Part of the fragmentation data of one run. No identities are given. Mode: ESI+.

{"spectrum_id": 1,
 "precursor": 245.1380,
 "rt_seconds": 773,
 "peaks": {"228.151": 146,"227.142": 999,"212.120": 114,"209.133": 179,"198.104": 160,"185.096": 448,"173.095": 168,"171.083": 94,"159.082": 95,"157.101": 196}}

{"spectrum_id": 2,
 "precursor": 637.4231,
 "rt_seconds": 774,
 "peaks": {"566.413": 219,"565.405": 676,"302.220": 196,"301.216": 999,"284.206": 191,"283.206": 812,"271.207": 318,"245.153": 485,"215.145": 423,"175.112": 170}}

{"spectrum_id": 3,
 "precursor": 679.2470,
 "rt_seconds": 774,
 "peaks": {"662.272": 337,"661.265": 999,"644.223": 179,"643.218": 240,"283.232": 155}}

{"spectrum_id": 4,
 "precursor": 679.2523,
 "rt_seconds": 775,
 "peaks": {"663.272": 174,"662.402": 131,"662.276": 392,"661.269": 999,"642.809": 126,"588.573": 115,"315.197": 172}}

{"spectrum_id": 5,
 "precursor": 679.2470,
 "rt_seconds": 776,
 "peaks": {"662.275": 350,"661.393": 297,"661.265": 999,"643.246": 147,"376.236": 117,"315.187": 115,"259.131": 145,"219.094": 166}}

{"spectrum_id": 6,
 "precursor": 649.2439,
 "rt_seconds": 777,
 "peaks": {"632.264": 524,"631.258": 999,"613.230": 253,"331.191": 207,"315.189": 584,"301.215": 472,"283.209": 576,"259.138": 262,"205.075": 299,"109.100": 230}}

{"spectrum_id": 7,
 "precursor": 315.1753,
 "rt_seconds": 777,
 "peaks": {"259.132": 732,"241.125": 738,"215.144": 411,"205.087": 999,"203.069": 359,"191.069": 688,"187.076": 429,"161.096": 603,"159.079": 669,"147.081": 493}}

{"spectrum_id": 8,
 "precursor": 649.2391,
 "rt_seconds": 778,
 "peaks": {"633.317": 176,"632.252": 549,"631.260": 999,"612.364": 150,"315.198": 290,"301.205": 197,"283.203": 619,"245.157": 158,"215.146": 181,"189.081": 207}}

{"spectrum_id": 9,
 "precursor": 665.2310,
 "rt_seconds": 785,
 "peaks": {"648.250": 620,"647.339": 825,"647.238": 999,"629.233": 474,"517.111": 443}}

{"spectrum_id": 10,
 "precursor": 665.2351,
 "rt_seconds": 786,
 "peaks": {"649.358": 98,"648.252": 383,"647.250": 999,"630.260": 143,"629.245": 142,"518.098": 112,"517.100": 121,"259.146": 107}}

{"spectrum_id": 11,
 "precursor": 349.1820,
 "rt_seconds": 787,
 "peaks": {"313.184": 167,"231.139": 103,"229.086": 131,"219.067": 196,"207.065": 831,"205.086": 165,"201.057": 199,"190.059": 204,"189.056": 999,"69.070": 177}}

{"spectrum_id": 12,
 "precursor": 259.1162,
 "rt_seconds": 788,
 "peaks": {"242.126": 269,"241.123": 999,"215.142": 165,"213.130": 360,"203.072": 285,"199.069": 218,"173.095": 544,"171.082": 233,"159.081": 456,"145.065": 204}}

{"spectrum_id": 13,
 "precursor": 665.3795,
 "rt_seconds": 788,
 "peaks": {"316.199": 220,"315.195": 999,"297.184": 76,"260.135": 151,"259.133": 811,"219.103": 174,"215.142": 83,"205.086": 560,"203.070": 108,"191.071": 348}}

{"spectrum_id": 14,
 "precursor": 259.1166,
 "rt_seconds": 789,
 "peaks": {"242.125": 196,"241.123": 999,"215.145": 187,"213.130": 430,"203.071": 304,"199.077": 152,"173.097": 547,"171.081": 313,"159.081": 444,"145.066": 268}}

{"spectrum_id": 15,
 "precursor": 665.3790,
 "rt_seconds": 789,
 "peaks": {"316.199": 205,"315.196": 999,"297.186": 85,"260.136": 133,"259.133": 786,"245.116": 77,"219.102": 190,"205.086": 584,"203.070": 107,"191.071": 349}}

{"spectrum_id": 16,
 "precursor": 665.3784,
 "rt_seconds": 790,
 "peaks": {"316.199": 218,"315.196": 999,"297.184": 88,"260.137": 137,"259.133": 834,"245.117": 81,"219.102": 189,"205.087": 570,"203.070": 110,"191.071": 342}}

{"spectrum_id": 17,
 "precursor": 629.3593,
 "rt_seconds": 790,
 "peaks": {"611.367": 386,"594.370": 231,"593.366": 295,"315.194": 599,"297.185": 247,"260.130": 238,"259.132": 999,"215.141": 129,"205.086": 553,"191.067": 290}}

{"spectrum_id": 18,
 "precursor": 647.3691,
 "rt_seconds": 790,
 "peaks": {"611.367": 178,"594.367": 116,"593.360": 225,"316.198": 211,"315.195": 999,"297.185": 246,"259.132": 646,"205.086": 451,"203.070": 152,"191.069": 236}}

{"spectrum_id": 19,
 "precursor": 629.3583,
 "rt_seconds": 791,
 "peaks": {"611.369": 251,"594.362": 190,"593.365": 330,"315.196": 628,"297.185": 328,"260.137": 177,"259.132": 999,"215.141": 202,"205.087": 697,"191.069": 251}}

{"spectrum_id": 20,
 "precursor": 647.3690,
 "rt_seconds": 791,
 "peaks": {"611.367": 201,"593.358": 188,"316.202": 213,"315.194": 999,"297.183": 244,"260.134": 114,"259.133": 677,"219.099": 125,"205.085": 438,"191.070": 248}}

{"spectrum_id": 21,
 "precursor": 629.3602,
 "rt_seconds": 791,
 "peaks": {"611.371": 269,"594.368": 149,"593.357": 351,"315.197": 541,"297.185": 290,"260.134": 217,"259.133": 999,"245.119": 142,"205.085": 612,"191.072": 201}}

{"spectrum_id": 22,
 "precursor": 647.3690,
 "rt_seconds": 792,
 "peaks": {"612.379": 109,"611.373": 245,"593.358": 201,"316.199": 211,"315.196": 999,"297.183": 230,"260.135": 151,"259.134": 619,"205.087": 462,"191.070": 205}}

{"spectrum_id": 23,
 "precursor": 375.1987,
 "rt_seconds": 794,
 "peaks": {"315.191": 258,"297.181": 185,"201.128": 681,"191.141": 302,"175.150": 126,"173.131": 103,"119.085": 120,"95.048": 999,"83.049": 715,"67.055": 324}}

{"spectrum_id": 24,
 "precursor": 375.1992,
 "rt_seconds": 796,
 "peaks": {"315.195": 492,"233.149": 139,"202.130": 134,"201.126": 618,"191.147": 251,"113.098": 156,"95.086": 166,"95.049": 999,"83.049": 680,"67.052": 148}}

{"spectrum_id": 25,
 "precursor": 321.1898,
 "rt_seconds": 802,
 "peaks": {"195.094": 83,"194.087": 137,"193.088": 999,"191.072": 47,"175.076": 146,"150.136": 49,"147.080": 136,"111.113": 46,"70.078": 91,"69.069": 349}}

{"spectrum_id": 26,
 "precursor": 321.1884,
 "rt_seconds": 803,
 "peaks": {"194.091": 144,"193.085": 999,"191.069": 35,"179.066": 36,"176.080": 29,"175.080": 126,"147.080": 71,"111.118": 52,"70.071": 28,"69.070": 360}}

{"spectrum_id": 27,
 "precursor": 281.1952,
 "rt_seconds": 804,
 "peaks": {"165.091": 260,"151.075": 375,"137.103": 206,"123.081": 238,"121.106": 219,"119.085": 170,"107.085": 999,"105.069": 280,"95.086": 410,"93.069": 254}}

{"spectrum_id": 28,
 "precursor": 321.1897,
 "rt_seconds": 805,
 "peaks": {"194.090": 103,"193.086": 999,"191.070": 34,"176.080": 24,"175.076": 142,"173.059": 32,"147.080": 67,"111.118": 44,"70.072": 24,"69.070": 357}}

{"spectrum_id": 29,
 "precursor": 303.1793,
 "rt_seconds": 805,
 "peaks": {"194.089": 112,"193.086": 999,"191.090": 87,"175.076": 232,"173.061": 91,"161.098": 75,"147.078": 110,"145.065": 137,"111.116": 143,"69.070": 922}}

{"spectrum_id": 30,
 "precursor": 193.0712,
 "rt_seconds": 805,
 "peaks": {"175.077": 520,"164.044": 274,"160.049": 460,"147.080": 999,"132.058": 283,"129.069": 611,"123.043": 178,"119.085": 406,"105.070": 344,"91.056": 402}}

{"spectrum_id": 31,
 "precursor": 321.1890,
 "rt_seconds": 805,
 "peaks": {"205.087": 24,"194.089": 119,"193.086": 999,"191.071": 33,"175.075": 160,"173.059": 24,"147.081": 70,"111.117": 48,"69.069": 393}}

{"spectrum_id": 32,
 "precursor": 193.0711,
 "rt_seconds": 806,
 "peaks": {"175.076": 434,"160.051": 287,"147.080": 999,"132.057": 197,"129.071": 397,"128.061": 206,"123.044": 171,"119.086": 419,"105.070": 255,"91.054": 318}}

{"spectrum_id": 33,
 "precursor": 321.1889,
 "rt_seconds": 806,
 "peaks": {"194.090": 124,"193.086": 999,"191.071": 43,"175.076": 177,"173.060": 22,"147.080": 65,"145.065": 21,"111.116": 52,"69.070": 383}}

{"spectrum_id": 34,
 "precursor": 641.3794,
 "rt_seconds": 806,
 "peaks": {"322.210": 211,"321.206": 999,"304.197": 189,"303.195": 770,"194.088": 51,"193.087": 428,"111.115": 33,"69.069": 24}}

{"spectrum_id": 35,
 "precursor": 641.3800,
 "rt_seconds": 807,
 "peaks": {"323.210": 23,"322.210": 173,"321.206": 999,"304.197": 164,"303.195": 756,"194.092": 46,"193.086": 346,"111.116": 29}}

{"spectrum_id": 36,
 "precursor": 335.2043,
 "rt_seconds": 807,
 "peaks": {"219.101": 62,"206.091": 126,"205.086": 999,"193.087": 258,"191.071": 207,"187.074": 182,"161.096": 432,"147.083": 57,"133.064": 60,"69.071": 85}}

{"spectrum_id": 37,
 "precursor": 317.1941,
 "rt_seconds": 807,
 "peaks": {"206.090": 104,"205.086": 818,"191.069": 221,"187.076": 465,"162.101": 121,"161.098": 999,"159.081": 115,"147.079": 201,"133.066": 214,"107.048": 111}}

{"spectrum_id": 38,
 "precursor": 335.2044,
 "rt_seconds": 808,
 "peaks": {"219.101": 79,"206.090": 102,"205.087": 999,"193.085": 176,"191.070": 191,"187.075": 233,"177.055": 68,"161.096": 455,"147.082": 91,"69.069": 64}}

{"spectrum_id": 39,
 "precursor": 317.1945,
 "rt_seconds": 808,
 "peaks": {"206.089": 77,"205.086": 579,"191.069": 217,"187.075": 597,"177.056": 98,"162.100": 138,"161.096": 999,"147.081": 196,"133.064": 223,"107.050": 115}}

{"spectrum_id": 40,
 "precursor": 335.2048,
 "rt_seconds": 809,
 "peaks": {"219.101": 91,"206.090": 123,"205.086": 999,"193.085": 53,"191.071": 170,"187.074": 170,"177.055": 69,"161.096": 416,"147.081": 60,"133.066": 56}}

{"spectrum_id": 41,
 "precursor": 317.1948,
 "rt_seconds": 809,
 "peaks": {"205.086": 694,"191.070": 180,"187.077": 452,"177.054": 111,"162.100": 105,"161.097": 999,"147.080": 198,"133.065": 197,"121.063": 96,"107.048": 108}}

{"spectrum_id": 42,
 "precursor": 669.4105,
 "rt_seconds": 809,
 "peaks": {"336.223": 91,"335.221": 405,"319.216": 21,"318.215": 199,"317.211": 999,"219.102": 31,"206.090": 54,"205.086": 438,"191.069": 30}}

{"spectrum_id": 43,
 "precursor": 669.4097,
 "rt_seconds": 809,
 "peaks": {"336.225": 76,"335.222": 414,"319.216": 21,"318.215": 197,"317.212": 999,"219.104": 32,"206.090": 44,"205.086": 413,"191.072": 36}}

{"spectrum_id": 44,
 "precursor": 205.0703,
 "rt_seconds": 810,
 "peaks": {"187.075": 999,"161.099": 496,"159.079": 548,"146.073": 661,"133.065": 580,"131.086": 445,"128.062": 467,"107.050": 632,"105.069": 650,"91.054": 507}}

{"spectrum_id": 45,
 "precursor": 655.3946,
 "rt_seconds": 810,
 "peaks": {"336.228": 100,"335.221": 478,"322.210": 93,"321.207": 497,"318.214": 208,"317.211": 999,"304.203": 55,"303.196": 330,"205.086": 546,"193.085": 176}}

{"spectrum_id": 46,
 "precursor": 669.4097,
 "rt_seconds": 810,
 "peaks": {"336.225": 85,"335.222": 419,"318.215": 213,"317.211": 999,"219.103": 33,"206.089": 48,"205.086": 473,"191.072": 31}}

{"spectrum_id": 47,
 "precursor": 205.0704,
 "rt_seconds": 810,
 "peaks": {"187.078": 976,"161.096": 754,"159.083": 533,"146.072": 796,"133.064": 745,"132.058": 621,"128.061": 772,"107.049": 999,"105.069": 870,"91.055": 816}}

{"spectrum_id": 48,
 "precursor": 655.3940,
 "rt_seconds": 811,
 "peaks": {"336.227": 102,"335.222": 385,"322.206": 82,"321.206": 388,"318.214": 215,"317.211": 999,"304.199": 67,"303.193": 305,"205.087": 425,"193.085": 176}}

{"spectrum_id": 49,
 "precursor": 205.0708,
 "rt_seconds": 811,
 "peaks": {"187.075": 999,"161.097": 614,"146.073": 677,"145.063": 497,"133.064": 885,"132.056": 537,"131.086": 510,"107.049": 782,"105.069": 561,"91.054": 649}}

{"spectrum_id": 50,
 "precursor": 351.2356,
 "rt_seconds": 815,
 "peaks": {"259.210": 190,"206.124": 102,"206.089": 116,"205.087": 999,"191.071": 217,"161.096": 235,"121.101": 94,"119.082": 107,"93.068": 141,"81.072": 147}}

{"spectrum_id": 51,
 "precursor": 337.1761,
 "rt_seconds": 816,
 "peaks": {"219.101": 116,"207.062": 126,"206.093": 266,"205.087": 999,"193.088": 97,"191.070": 244,"187.075": 319,"177.051": 77,"162.102": 107,"161.097": 452}}

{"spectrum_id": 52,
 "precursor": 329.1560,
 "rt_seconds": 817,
 "peaks": {"314.084": 670,"297.069": 320,"296.067": 976,"268.073": 999,"257.117": 688,"231.128": 320,"229.119": 219,"229.082": 221,"203.071": 430,"95.087": 332}}

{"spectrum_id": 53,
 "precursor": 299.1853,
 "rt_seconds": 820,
 "peaks": {"243.140": 119,"201.125": 415,"190.131": 97,"189.130": 999,"187.117": 112,"175.110": 137,"173.097": 127,"161.093": 134,"147.077": 155,"109.100": 195}}

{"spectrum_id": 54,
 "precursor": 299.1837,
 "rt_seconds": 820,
 "peaks": {"243.141": 106,"225.131": 73,"201.126": 406,"190.131": 217,"189.127": 999,"175.110": 151,"173.098": 72,"161.096": 173,"159.080": 110,"147.080": 148}}

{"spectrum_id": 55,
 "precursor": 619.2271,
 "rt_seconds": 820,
 "peaks": {"603.236": 305,"602.228": 449,"601.393": 314,"601.235": 999,"583.318": 266,"583.241": 353,"471.107": 676,"299.193": 397,"281.187": 541,"189.125": 728}}

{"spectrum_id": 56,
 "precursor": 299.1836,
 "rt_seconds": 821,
 "peaks": {"243.136": 75,"225.127": 66,"201.127": 231,"190.133": 119,"189.127": 999,"175.109": 78,"173.096": 85,"161.097": 114,"159.083": 71,"147.081": 140}}

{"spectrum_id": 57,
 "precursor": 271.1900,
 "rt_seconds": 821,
 "peaks": {"202.134": 103,"201.130": 630,"190.126": 161,"189.127": 999,"175.112": 131,"173.099": 99,"161.096": 223,"159.081": 327,"149.130": 54,"147.083": 223}}

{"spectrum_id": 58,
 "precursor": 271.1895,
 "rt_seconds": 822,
 "peaks": {"202.136": 124,"201.127": 734,"190.130": 187,"189.127": 999,"187.109": 98,"175.115": 108,"161.098": 221,"159.081": 212,"147.080": 322,"121.066": 88}}

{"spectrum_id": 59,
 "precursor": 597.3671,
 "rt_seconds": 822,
 "peaks": {"581.399": 206,"580.384": 626,"579.379": 999,"524.338": 222,"523.322": 299,"471.284": 85,"470.272": 100,"469.276": 103,"110.104": 76,"109.101": 813}}

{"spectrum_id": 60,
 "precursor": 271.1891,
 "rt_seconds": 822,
 "peaks": {"202.133": 75,"201.127": 782,"190.132": 186,"189.128": 999,"187.105": 71,"175.114": 159,"161.095": 244,"159.081": 214,"147.082": 376,"121.064": 82}}

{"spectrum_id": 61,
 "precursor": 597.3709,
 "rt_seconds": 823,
 "peaks": {"581.384": 98,"580.387": 430,"579.383": 999,"562.371": 56,"561.370": 70,"524.334": 117,"523.321": 352,"470.285": 71,"469.277": 118,"109.101": 599}}

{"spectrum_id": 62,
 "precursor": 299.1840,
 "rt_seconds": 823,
 "peaks": {"243.137": 72,"202.132": 40,"201.128": 265,"190.131": 116,"189.128": 999,"175.113": 63,"173.096": 88,"161.098": 91,"159.080": 74,"147.081": 134}}

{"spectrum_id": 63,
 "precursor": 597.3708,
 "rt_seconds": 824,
 "peaks": {"581.402": 56,"580.386": 444,"579.384": 999,"561.358": 72,"524.329": 186,"523.319": 258,"469.267": 92,"189.123": 49,"110.107": 79,"109.101": 748}}

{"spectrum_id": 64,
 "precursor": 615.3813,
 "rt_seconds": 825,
 "peaks": {"597.395": 132,"580.385": 188,"579.380": 260,"523.328": 163,"299.197": 361,"271.207": 137,"190.135": 116,"189.128": 999,"161.096": 86,"109.103": 366}}

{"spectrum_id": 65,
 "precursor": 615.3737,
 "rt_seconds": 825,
 "peaks": {"597.382": 174,"580.385": 136,"579.382": 274,"523.336": 173,"300.208": 140,"299.199": 541,"201.124": 87,"190.131": 168,"189.129": 999,"109.102": 387}}

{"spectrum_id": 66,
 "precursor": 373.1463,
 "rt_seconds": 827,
 "peaks": {"342.136": 41,"313.139": 148,"271.139": 42,"246.085": 127,"245.081": 999,"233.084": 40,"231.097": 43,"217.088": 48,"205.094": 46,"93.069": 41}}

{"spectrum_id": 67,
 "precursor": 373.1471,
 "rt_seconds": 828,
 "peaks": {"341.148": 62,"314.152": 46,"313.144": 161,"259.092": 78,"257.119": 48,"246.085": 177,"245.081": 999,"243.097": 67,"231.097": 54,"205.083": 46}}

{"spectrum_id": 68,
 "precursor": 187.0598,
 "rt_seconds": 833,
 "peaks": {"169.081": 99,"156.055": 38,"155.058": 109,"145.064": 59,"143.087": 200,"141.072": 113,"129.062": 91,"128.063": 999,"115.056": 74,"102.047": 58}}

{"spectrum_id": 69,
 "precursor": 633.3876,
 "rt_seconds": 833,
 "peaks": {"317.213": 75,"300.200": 110,"299.203": 365,"281.193": 108,"243.138": 97,"189.091": 124,"188.078": 161,"187.076": 999,"175.076": 137,"143.085": 69}}

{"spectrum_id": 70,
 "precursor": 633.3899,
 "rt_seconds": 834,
 "peaks": {"317.210": 84,"300.204": 86,"299.200": 454,"281.191": 166,"243.138": 95,"201.092": 111,"189.090": 136,"188.078": 141,"187.075": 999,"175.076": 141}}

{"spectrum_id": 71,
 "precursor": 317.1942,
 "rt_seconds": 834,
 "peaks": {"201.093": 97,"189.092": 89,"187.075": 438,"175.076": 131,"157.102": 171,"144.091": 110,"143.086": 999,"129.070": 84,"128.062": 100,"69.071": 84}}

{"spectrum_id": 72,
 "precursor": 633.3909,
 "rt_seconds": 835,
 "peaks": {"317.213": 66,"300.203": 122,"299.200": 455,"281.192": 116,"243.139": 90,"201.092": 102,"189.092": 132,"188.080": 109,"187.076": 999,"175.075": 130}}

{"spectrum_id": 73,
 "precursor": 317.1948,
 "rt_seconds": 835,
 "peaks": {"189.090": 112,"187.075": 437,"175.076": 115,"169.063": 151,"157.104": 192,"144.089": 164,"143.086": 999,"128.063": 123,"71.086": 153,"69.069": 122}}

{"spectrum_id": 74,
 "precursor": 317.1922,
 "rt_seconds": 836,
 "peaks": {"201.090": 84,"187.075": 414,"175.073": 100,"157.101": 136,"144.088": 97,"143.085": 999,"129.070": 100,"128.063": 113,"71.084": 108,"69.069": 85}}

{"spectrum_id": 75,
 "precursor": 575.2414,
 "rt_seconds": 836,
 "peaks": {"558.239": 248,"557.342": 184,"557.247": 999,"446.128": 248,"445.123": 391,"405.117": 157,"271.055": 202,"269.193": 144,"95.091": 152}}

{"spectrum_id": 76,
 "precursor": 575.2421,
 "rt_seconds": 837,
 "peaks": {"558.237": 416,"557.247": 999,"445.130": 915,"431.191": 314,"281.184": 314,"271.059": 397}}

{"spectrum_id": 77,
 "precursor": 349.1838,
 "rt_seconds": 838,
 "peaks": {"313.180": 176,"229.086": 129,"221.082": 449,"217.088": 129,"207.064": 189,"204.074": 147,"203.070": 999,"201.055": 215,"189.054": 297,"69.070": 194}}

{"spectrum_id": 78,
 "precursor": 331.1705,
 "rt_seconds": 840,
 "peaks": {"313.177": 204,"258.122": 202,"257.116": 999,"243.101": 223,"231.135": 513,"229.118": 211,"229.088": 197,"221.084": 248,"203.070": 781,"69.069": 204}}

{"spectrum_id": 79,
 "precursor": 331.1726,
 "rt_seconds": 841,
 "peaks": {"313.184": 176,"258.118": 180,"257.117": 999,"231.138": 345,"229.088": 165,"221.081": 263,"203.071": 672,"201.056": 152,"189.054": 199,"69.070": 168}}

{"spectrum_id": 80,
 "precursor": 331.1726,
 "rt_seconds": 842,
 "peaks": {"313.177": 181,"258.122": 147,"257.117": 999,"243.098": 165,"231.137": 361,"229.086": 115,"221.082": 337,"203.071": 753,"201.081": 120,"189.054": 159}}

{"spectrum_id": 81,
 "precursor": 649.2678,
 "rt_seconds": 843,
 "peaks": {"647.241": 168,"633.250": 153,"632.341": 249,"632.266": 305,"631.277": 999,"614.250": 237,"613.271": 234,"501.125": 209,"227.169": 168,"121.025": 196}}

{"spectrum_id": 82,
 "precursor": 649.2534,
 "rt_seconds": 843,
 "peaks": {"633.257": 131,"632.256": 230,"631.250": 999,"613.271": 301,"515.158": 107,"502.073": 113,"501.116": 311,"487.083": 99,"317.216": 103,"312.152": 115}}

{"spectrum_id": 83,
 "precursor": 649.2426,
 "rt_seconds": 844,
 "peaks": {"633.304": 101,"633.231": 128,"632.250": 455,"631.258": 999,"614.236": 115,"613.240": 170,"519.135": 62,"502.137": 76,"501.109": 169,"313.179": 69}}

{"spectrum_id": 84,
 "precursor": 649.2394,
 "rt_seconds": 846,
 "peaks": {"633.368": 21,"633.255": 74,"632.255": 357,"631.254": 999,"614.244": 75,"613.242": 167,"502.121": 48,"501.120": 126,"487.098": 22,"313.175": 29}}

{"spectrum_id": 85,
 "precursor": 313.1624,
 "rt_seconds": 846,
 "peaks": {"203.107": 639,"187.110": 641,"175.111": 486,"175.078": 338,"161.095": 999,"161.058": 448,"159.080": 856,"147.080": 552,"145.065": 674,"133.066": 724}}

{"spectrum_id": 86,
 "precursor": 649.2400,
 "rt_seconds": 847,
 "peaks": {"633.267": 75,"632.255": 387,"631.255": 999,"614.317": 21,"614.241": 70,"613.247": 175,"502.114": 54,"501.117": 164,"313.180": 23}}

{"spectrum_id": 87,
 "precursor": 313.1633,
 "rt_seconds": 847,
 "peaks": {"203.107": 703,"189.091": 332,"187.114": 581,"175.112": 576,"161.096": 865,"161.059": 593,"159.081": 999,"147.081": 573,"145.064": 717,"133.064": 903}}

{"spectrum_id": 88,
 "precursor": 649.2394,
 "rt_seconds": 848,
 "peaks": {"633.261": 61,"632.258": 353,"631.253": 999,"614.251": 46,"613.236": 185,"502.118": 56,"501.120": 147,"487.105": 25,"313.178": 26,"121.027": 31}}

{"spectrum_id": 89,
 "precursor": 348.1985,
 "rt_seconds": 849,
 "peaks": {"313.178": 77,"257.189": 84,"215.107": 126,"204.110": 189,"203.107": 999,"201.128": 73,"189.091": 148,"187.113": 277,"175.109": 159,"161.097": 89}}

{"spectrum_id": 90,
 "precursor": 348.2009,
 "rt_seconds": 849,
 "peaks": {"313.181": 76,"215.105": 101,"204.108": 122,"203.107": 999,"189.092": 159,"187.112": 240,"175.111": 161,"175.076": 134,"161.097": 84,"161.058": 98}}

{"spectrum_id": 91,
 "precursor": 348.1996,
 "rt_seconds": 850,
 "peaks": {"313.181": 66,"257.187": 90,"215.107": 112,"204.110": 76,"203.106": 999,"201.130": 99,"189.092": 117,"187.111": 314,"175.075": 110,"161.097": 83}}

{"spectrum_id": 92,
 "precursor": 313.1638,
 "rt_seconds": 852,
 "peaks": {"203.109": 558,"189.092": 277,"187.112": 696,"175.111": 544,"161.096": 804,"161.058": 451,"159.080": 999,"147.079": 417,"145.063": 654,"133.064": 799}}

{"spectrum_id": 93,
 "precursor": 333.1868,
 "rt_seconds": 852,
 "peaks": {"204.112": 249,"203.107": 999,"189.093": 241,"188.118": 192,"187.111": 414,"177.087": 179,"175.112": 192,"175.077": 209,"161.098": 227,"159.081": 241}}

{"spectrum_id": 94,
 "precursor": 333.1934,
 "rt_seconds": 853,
 "peaks": {"204.110": 283,"203.107": 999,"201.125": 281,"189.092": 376,"187.111": 764,"177.094": 274,"175.110": 400,"175.075": 237,"161.097": 236,"159.079": 301}}

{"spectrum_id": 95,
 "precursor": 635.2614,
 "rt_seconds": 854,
 "peaks": {"617.298": 719,"505.165": 670,"313.191": 999,"203.140": 622,"99.048": 695}}

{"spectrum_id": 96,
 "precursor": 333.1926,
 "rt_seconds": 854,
 "peaks": {"230.113": 220,"229.123": 389,"215.111": 288,"204.105": 323,"203.104": 999,"189.090": 317,"187.109": 373,"177.090": 252,"175.111": 290,"161.101": 206}}

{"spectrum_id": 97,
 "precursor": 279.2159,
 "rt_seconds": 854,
 "peaks": {"151.113": 505,"149.096": 999,"133.103": 188,"123.082": 193,"111.081": 155,"109.068": 208,"107.085": 273,"105.069": 333,"93.072": 312,"69.071": 440}}

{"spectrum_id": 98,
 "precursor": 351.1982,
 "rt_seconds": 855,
 "peaks": {"315.195": 172,"222.081": 128,"221.082": 661,"207.074": 145,"204.075": 212,"203.070": 999,"189.052": 181,"181.055": 149,"165.057": 128,"163.041": 141}}

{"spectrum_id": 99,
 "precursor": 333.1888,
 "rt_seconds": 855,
 "peaks": {"257.115": 179,"229.123": 265,"221.082": 314,"203.100": 434,"203.069": 999,"189.081": 159,"189.059": 169,"187.111": 201,"177.089": 193,"175.078": 180}}

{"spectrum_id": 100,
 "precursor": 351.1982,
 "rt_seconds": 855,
 "peaks": {"315.193": 186,"222.083": 78,"221.081": 708,"217.083": 85,"207.061": 104,"204.075": 200,"203.070": 999,"189.052": 141,"181.047": 112,"163.039": 132}}

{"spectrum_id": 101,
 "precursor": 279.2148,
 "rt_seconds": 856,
 "peaks": {"151.113": 479,"149.096": 999,"133.100": 192,"111.081": 166,"109.063": 187,"107.086": 377,"105.071": 377,"93.070": 253,"81.072": 155,"69.069": 485}}

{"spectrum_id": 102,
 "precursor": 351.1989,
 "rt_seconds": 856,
 "peaks": {"315.195": 172,"222.085": 84,"221.081": 633,"217.086": 77,"207.066": 90,"204.073": 104,"203.070": 999,"189.055": 114,"181.049": 113,"163.039": 125}}

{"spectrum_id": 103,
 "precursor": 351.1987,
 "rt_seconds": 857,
 "peaks": {"315.195": 183,"222.085": 74,"221.081": 641,"217.086": 83,"207.065": 101,"204.074": 115,"203.070": 999,"189.055": 114,"181.049": 126,"163.039": 120}}

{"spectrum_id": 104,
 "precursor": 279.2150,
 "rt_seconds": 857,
 "peaks": {"151.112": 464,"149.095": 999,"133.102": 178,"123.080": 199,"121.103": 190,"109.064": 152,"107.085": 385,"105.070": 444,"93.069": 311,"69.070": 493}}

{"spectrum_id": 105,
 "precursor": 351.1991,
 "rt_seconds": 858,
 "peaks": {"315.194": 182,"222.084": 86,"221.081": 629,"217.086": 76,"207.064": 89,"204.074": 120,"203.070": 999,"189.055": 128,"181.049": 128,"163.039": 119}}

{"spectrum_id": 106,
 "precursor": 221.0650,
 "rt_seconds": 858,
 "peaks": {"204.071": 121,"203.069": 999,"176.082": 67,"175.074": 298,"157.070": 94,"147.080": 142,"129.070": 116,"119.088": 116,"107.091": 73,"91.055": 85}}

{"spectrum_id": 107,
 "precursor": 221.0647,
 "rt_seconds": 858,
 "peaks": {"204.073": 115,"203.071": 999,"175.078": 211,"174.029": 52,"157.069": 40,"147.080": 182,"129.070": 128,"119.085": 115,"107.085": 74,"91.054": 85}}

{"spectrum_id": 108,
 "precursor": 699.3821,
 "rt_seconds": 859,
 "peaks": {"352.221": 59,"351.217": 338,"349.200": 39,"334.210": 170,"333.206": 999,"331.188": 50,"221.081": 145}}

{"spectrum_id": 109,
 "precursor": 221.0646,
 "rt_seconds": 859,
 "peaks": {"204.076": 137,"203.070": 999,"175.077": 236,"157.064": 68,"147.080": 179,"132.058": 62,"129.071": 77,"119.090": 91,"107.086": 64,"91.054": 99}}

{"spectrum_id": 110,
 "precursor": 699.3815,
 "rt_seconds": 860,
 "peaks": {"352.222": 63,"351.216": 330,"349.202": 36,"334.209": 167,"333.206": 999,"331.189": 46,"221.080": 156}}

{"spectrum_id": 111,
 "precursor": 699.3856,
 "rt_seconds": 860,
 "peaks": {"352.219": 63,"351.216": 315,"349.197": 32,"334.210": 147,"333.206": 999,"331.194": 42,"222.085": 24,"221.080": 159}}

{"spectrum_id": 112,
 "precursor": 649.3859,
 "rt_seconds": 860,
 "peaks": {"333.204": 634,"299.200": 569,"281.187": 305,"271.207": 475,"244.142": 294,"243.138": 978,"221.079": 973,"215.145": 416,"189.126": 999,"189.093": 679}}

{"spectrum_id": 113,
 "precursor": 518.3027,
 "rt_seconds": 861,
 "peaks": {"500.300": 37,"335.252": 30,"258.113": 27,"185.081": 94,"184.072": 999,"125.000": 40,"105.111": 70,"104.107": 674,"86.095": 38,"71.072": 25}}

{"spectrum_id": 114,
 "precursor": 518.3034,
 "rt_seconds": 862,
 "peaks": {"501.322": 32,"500.368": 34,"500.300": 50,"185.073": 54,"184.073": 999,"105.113": 64,"104.107": 781,"86.096": 57}}

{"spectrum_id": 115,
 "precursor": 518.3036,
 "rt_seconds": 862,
 "peaks": {"500.311": 80,"336.311": 20,"258.107": 31,"185.075": 79,"184.073": 999,"105.109": 44,"104.107": 823,"86.096": 46}}

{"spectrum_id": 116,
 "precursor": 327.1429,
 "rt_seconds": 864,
 "peaks": {"309.151": 328,"271.105": 210,"257.076": 188,"245.085": 345,"244.071": 211,"241.090": 250,"231.068": 999,"227.068": 230,"83.012": 575,"69.070": 359}}

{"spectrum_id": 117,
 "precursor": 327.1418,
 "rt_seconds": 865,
 "peaks": {"271.092": 338,"257.082": 312,"245.078": 322,"243.064": 203,"241.088": 199,"232.070": 214,"231.067": 999,"227.069": 243,"83.013": 366,"69.068": 207}}

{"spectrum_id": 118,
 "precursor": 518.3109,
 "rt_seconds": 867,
 "peaks": {"500.308": 36,"258.107": 46,"185.079": 46,"184.074": 999,"105.109": 56,"104.107": 677,"86.097": 34}}

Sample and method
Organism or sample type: Eremophila undulata
Instrument: micrOTOF-Q II
Preparation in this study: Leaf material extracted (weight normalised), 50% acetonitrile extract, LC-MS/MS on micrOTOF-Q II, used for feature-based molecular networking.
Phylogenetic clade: h14
Material: leaf extract
Setting: eremean
Study: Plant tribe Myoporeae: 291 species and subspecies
